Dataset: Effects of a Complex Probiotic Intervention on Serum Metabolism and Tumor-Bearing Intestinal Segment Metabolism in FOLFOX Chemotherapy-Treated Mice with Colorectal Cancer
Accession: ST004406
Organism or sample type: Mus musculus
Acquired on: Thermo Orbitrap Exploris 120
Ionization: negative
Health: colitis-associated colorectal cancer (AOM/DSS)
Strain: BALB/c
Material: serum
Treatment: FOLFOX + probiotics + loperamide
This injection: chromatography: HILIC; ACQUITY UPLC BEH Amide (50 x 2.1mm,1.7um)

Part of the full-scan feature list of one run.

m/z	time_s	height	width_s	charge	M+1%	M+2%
112.985	105	9.2e5	17	-	-	-
223.075	105	8.6e5	3	-	-	-
819.537	105	7.7e5	7	-	-	-
605.298	105	6.4e5	3	-	-	-
129.055	105	5.4e5	14	-	-	-
87.045	105	3.9e5	7	-	-	-
577.300	105	3.4e5	3	-	-	-
660.258	105	3.1e5	5	-	-	-
80.391	105	3.0e5	7	-	-	-
134.061	106	2.0e6	3	-	-	-
180.033	106	2.0e6	3	-	-	-
214.027	106	1.9e6	3	-	-	-
182.075	106	1.3e6	3	-	-	-
878.599	106	1.1e6	3	1	68	-
745.382	106	1.0e6	2	-	-	-
866.599	106	6.9e5	3	-	-	-
216.024	106	6.6e5	3	-	-	-
236.009	106	6.5e5	3	-	-	-
685.526	106	4.9e5	7	-	-	-
139.092	106	4.2e5	3	-	-	-
744.563	106	2.8e5	3	-	-	-
187.037	106	2.6e5	3	-	-	-
79.957	106	2.5e5	9	-	-	-
320.152	106	2.5e5	3	-	-	-
566.381	106	2.2e5	4	-	-	-
335.100	106	1.7e5	3	-	-	-
176.038	107	1.7e6	3	-	-	-
84.732	107	1.6e6	5	-	-	-
721.381	107	1.4e6	3	1	49	-
184.097	107	1.0e6	3	-	-	-
189.058	107	1.0e6	3	-	-	-
181.086	107	8.5e5	3	-	-	-
219.058	107	8.2e5	3	-	-	-
701.411	107	7.2e5	3	-	-	-
73.029	107	6.8e5	19	-	-	-
963.608	107	5.5e5	3	-	-	-
835.512	107	4.2e5	5	1	53	-
84.843	107	3.5e5	5	-	-	-
429.240	107	3.3e5	5	-	-	-
162.022	107	3.2e5	3	-	-	-
151.061	107	3.0e5	5	-	-	-
237.061	107	1.8e5	8	-	-	-
843.580	107	9.2e5	5	1	58	-
317.159	107	6.9e5	3	-	-	-
130.087	107	4.7e5	5	-	-	-
975.570	107	4.5e5	3	1	80	-
859.559	107	4.4e5	3	-	-	-
84.396	107	4.3e5	5	-	-	-
644.423	107	3.9e5	5	-	-	-
520.375	107	3.8e5	6	-	-	-
630.373	107	3.4e5	4	-	-	-
673.525	107	3.4e5	7	-	-	-
132.867	107	3.1e5	49	-	-	-
608.333	107	2.3e5	3	-	-	-
84.508	107	2.0e5	3	-	-	-
187.018	107	1.9e5	10	-	-	-
595.383	107	1.7e5	3	-	-	-
311.167	107	1.7e5	3	-	-	-
750.538	108	1.2e6	7	-	-	-
616.468	108	1.2e6	3	1	42	-
582.313	108	1.1e6	3	-	-	-
393.263	108	9.5e5	5	1	31	-
572.347	108	8.0e5	6	-	-	-
608.391	108	6.6e5	5	1	34	-
816.574	108	6.0e5	10	-	-	-
518.360	108	4.9e5	6	-	-	-
552.307	108	4.9e5	5	-	-	-
473.144	108	4.7e5	3	-	-	-
127.948	108	4.4e5	16	-	-	-
143.034	108	3.9e5	5	-	-	-
83.063	108	3.6e5	5	-	-	-
294.178	108	2.8e5	15	-	-	-
708.346	108	2.5e5	3	-	-	-
297.242	108	2.5e5	11	-	-	-
634.262	108	2.4e5	5	-	-	-
821.538	108	2.2e5	4	-	-	-
218.005	108	2.1e5	7	-	-	-
114.056	108	1.7e5	8	-	-	-
629.319	109	1.7e6	7	1	32	-
193.050	109	1.3e6	5	1	11	-
116.928	109	1.0e6	15	-	-	-
356.097	109	8.5e5	3	-	-	-
123.902	109	5.7e5	21	-	-	-
636.259	109	5.1e5	6	-	-	-
816.337	109	5.0e5	3	-	-	-
628.322	109	4.6e5	5	-	-	-
616.292	109	4.6e5	4	-	-	-
151.039	109	4.5e5	3	-	-	-
1121.627	109	4.4e5	4	1	78	106
113.024	109	4.1e5	12	-	-	-
187.097	109	3.6e5	7	-	-	-
614.276	109	3.2e5	3	-	-	-
652.233	109	3.1e5	5	-	-	-
638.254	109	2.8e5	4	-	-	-
669.445	109	2.8e5	4	-	-	-
119.016	109	2.5e5	7	-	-	-
121.029	109	2.3e5	11	-	-	-
574.345	109	2.3e5	5	-	-	-
654.229	109	2.3e5	4	-	-	-
865.651	109	2.1e5	4	-	-	-
